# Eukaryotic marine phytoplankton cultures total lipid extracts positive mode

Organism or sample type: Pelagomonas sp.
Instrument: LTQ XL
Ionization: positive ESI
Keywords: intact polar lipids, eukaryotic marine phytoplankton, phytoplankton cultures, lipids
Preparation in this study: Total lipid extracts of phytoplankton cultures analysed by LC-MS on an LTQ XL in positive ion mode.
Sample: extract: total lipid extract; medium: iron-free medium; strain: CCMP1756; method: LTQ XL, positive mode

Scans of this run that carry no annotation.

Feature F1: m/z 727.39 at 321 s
221.144;5
271.206;9
291.296;5
301.301;9
305.261;9
313.253;6
361.362;10
371.231;12
377.246;12
409.250;10
427.022;5
463.254;11
523.501;16
535.255;5
543.408;11
547.446;6
561.332;31
579.468;61
583.448;7
597.536;6
621.523;38
635.368;33
639.413;100
649.500;20
657.510;19
667.423;37
708.874;6
709.542;76

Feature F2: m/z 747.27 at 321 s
353.396;7
371.263;13
381.326;7
409.240;8
488.374;6
561.419;11
562.430;13
579.381;37
580.498;42
597.439;12
598.448;12
621.424;12
622.496;11
639.366;37
640.394;40
649.376;7
650.441;8
653.309;22
654.342;19
657.454;12
658.492;11
667.353;18
668.382;19
709.418;18
710.436;26
727.415;100
728.422;71
729.544;9

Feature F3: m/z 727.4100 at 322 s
272.860;6
341.350;9
345.349;5
359.255;6
377.259;8
381.177;6
399.261;8
427.442;5
505.436;6
523.327;6
543.471;7
544.448;6
547.497;7
561.339;29
562.561;6
579.553;38
580.449;7
621.388;12
635.350;18
636.388;8
639.378;55
640.387;17
649.552;17
657.451;13
667.461;16
668.611;10
709.510;100
710.613;43

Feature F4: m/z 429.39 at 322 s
198.095;6
227.081;10
261.100;15
262.215;2
288.252;3
341.121;3
371.270;100
372.297;26
410.371;2

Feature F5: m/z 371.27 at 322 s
198.147;18
199.205;3
214.116;4
341.190;11
342.239;4
355.419;20
356.261;100
357.297;24

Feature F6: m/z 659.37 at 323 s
267.200;4
289.257;4
329.290;5
355.358;10
371.258;5
382.856;4
395.365;4
411.356;6
427.131;5
429.242;6
432.291;7
433.350;5
488.392;5
489.324;4
549.422;4
562.320;4
563.575;14
567.334;22
580.579;26
581.415;44
598.341;59
599.416;15
622.378;6
623.411;16
627.366;5
640.395;65
641.411;100
642.552;5

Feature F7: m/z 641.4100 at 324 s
241.167;11
247.300;13
321.281;13
339.671;26
341.336;10
371.387;11
375.402;9
376.831;24
377.436;16
406.180;10
411.396;23
431.520;15
433.439;13
447.186;9
470.326;20
524.694;11
535.244;9
548.529;11
549.393;16
562.408;20
563.571;29
580.464;71
581.511;100
583.693;13
585.297;11
598.588;9
622.633;58
623.491;74

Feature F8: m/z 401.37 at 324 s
142.021;10
155.101;12
187.062;48
188.068;15
199.083;13
227.165;14
232.981;17
253.306;16
254.970;11
258.191;11
261.233;65
271.011;19
292.940;13
313.315;9
317.271;11
327.191;13
337.346;10
341.310;100
342.423;18
343.238;23
345.172;12
357.255;14
359.006;16
369.870;16
382.366;23
383.329;22
384.839;23
385.780;24

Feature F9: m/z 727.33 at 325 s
275.207;4
285.199;4
329.249;4
345.276;4
353.164;8
371.330;4
381.289;6
383.432;4
407.290;5
409.357;8
427.295;6
431.342;9
441.292;4
459.313;5
469.457;5
487.287;4
501.322;11
505.323;5
561.338;17
579.423;71
597.425;8
621.362;24
635.361;17
639.349;100
649.274;6
657.319;33
667.361;29
709.439;75

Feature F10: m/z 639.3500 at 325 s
173.187;2
178.939;2
209.041;2
215.233;6
223.224;2
263.144;3
275.206;7
293.194;5
305.227;3
327.349;3
347.239;3
353.357;2
371.315;4
375.394;5
389.366;2
415.285;4
427.330;10
431.355;13
451.321;3
457.385;3
487.356;5
523.364;7
537.443;2
547.459;6
561.503;6
579.418;100
581.421;2
621.462;32

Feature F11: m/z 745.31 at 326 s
261.199;5
341.316;5
353.286;8
371.243;17
381.182;5
383.388;5
399.373;7
409.433;15
425.465;7
427.359;16
431.138;6
441.362;10
469.386;10
487.459;10
505.425;6
523.445;5
547.420;11
561.375;22
579.461;78
597.447;19
621.399;17
639.407;68
649.377;8
653.412;35
657.425;19
667.442;28
709.489;29
727.365;100

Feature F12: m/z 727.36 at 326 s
237.263;5
284.896;5
301.290;6
327.308;6
345.269;4
359.383;4
371.249;7
377.224;8
451.199;4
457.282;5
487.241;7
501.255;5
505.322;14
523.381;9
543.499;6
547.396;6
561.304;18
569.228;8
579.518;37
597.427;6
621.422;18
635.353;33
638.874;6
639.494;72
649.365;17
657.381;10
667.456;41
709.324;100
